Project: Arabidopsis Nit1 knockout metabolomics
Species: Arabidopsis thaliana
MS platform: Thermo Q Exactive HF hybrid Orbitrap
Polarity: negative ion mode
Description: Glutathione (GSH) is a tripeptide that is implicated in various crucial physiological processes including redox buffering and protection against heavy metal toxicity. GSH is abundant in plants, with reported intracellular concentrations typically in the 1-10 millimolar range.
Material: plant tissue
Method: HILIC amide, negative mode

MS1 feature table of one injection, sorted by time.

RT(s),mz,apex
514,232.931,3.6e5
515,332.084,1.6e6
515,96.968,5.9e5
515,299.098,3.3e5
516,254.982,1.3e6
516,216.023,7.0e5
516,329.083,5.2e5
516,295.067,3.5e5
516,195.001,2.8e5
516,173.008,3.7e6
516,148.060,1.3e6
516,401.142,1.2e6
516,132.986,1.0e6
516,88.987,9.7e5
516,100.932,5.9e5
516,196.975,4.5e5
516,261.073,4.4e5
516,130.633,4.3e5
516,269.088,4.2e5
516,388.149,4.1e5
516,271.975,4.0e5
516,439.117,3.4e5
516,277.115,2.8e5
517,133.008,9.4e5
517,70.028,7.5e5
517,263.100,4.6e6
517,285.082,3.6e6
517,132.043,2.4e6
517,133.017,1.7e6
517,111.019,1.2e6
517,301.056,1.0e6
517,133.020,7.9e5
517,194.041,7.1e5
517,72.992,6.4e5
517,130.634,5.8e5
517,131.458,5.3e5
517,199.033,4.5e5
517,132.897,4.1e5
517,71.024,3.9e5
517,473.163,3.3e6
517,150.022,1.9e6
517,71.012,1.6e6
517,108.011,1.6e6
517,404.105,1.1e6
517,186.051,1.1e6
517,210.070,9.3e5
517,174.040,7.4e5
517,277.104,6.9e5
517,224.056,6.1e5
517,266.071,6.0e5
517,271.010,4.1e5
517,142.998,3.7e5
517,415.086,3.5e5
517,269.027,2.9e5
517,174.012,2.8e5
518,300.082,1.3e6
518,194.012,1.3e6
518,358.126,3.9e5
518,238.075,3.6e5
518,336.094,3.5e5
518,136.032,2.7e5
518,274.057,5.2e5
518,497.121,4.6e5
518,306.077,3.7e5
518,488.163,3.6e6
518,292.068,2.7e6
518,161.008,8.0e5
518,213.017,5.7e5
518,245.971,3.8e5
518,262.076,3.8e5
518,228.051,3.7e5
518,183.970,3.2e5
519,151.076,6.6e5
519,148.057,8.0e5
519,145.560,7.1e5
519,598.095,5.7e5
520,147.042,3.8e6
520,105.018,1.8e6
520,143.913,1.1e6
520,148.225,1.1e6
520,85.028,9.5e5
520,146.532,6.3e5
520,105.074,6.1e5
520,236.060,5.6e5
520,336.039,4.3e5
520,173.056,4.0e6
520,337.064,6.9e5
520,383.115,5.2e5
520,301.020,1.6e6
520,331.055,1.3e6
520,273.025,4.6e5
520,311.099,4.2e5
521,316.068,7.4e5
521,291.036,5.5e5
521,114.055,5.5e5
521,353.037,4.2e5
521,145.013,4.1e5
521,286.974,3.7e5
522,175.024,1.4e6
522,179.996,3.0e5
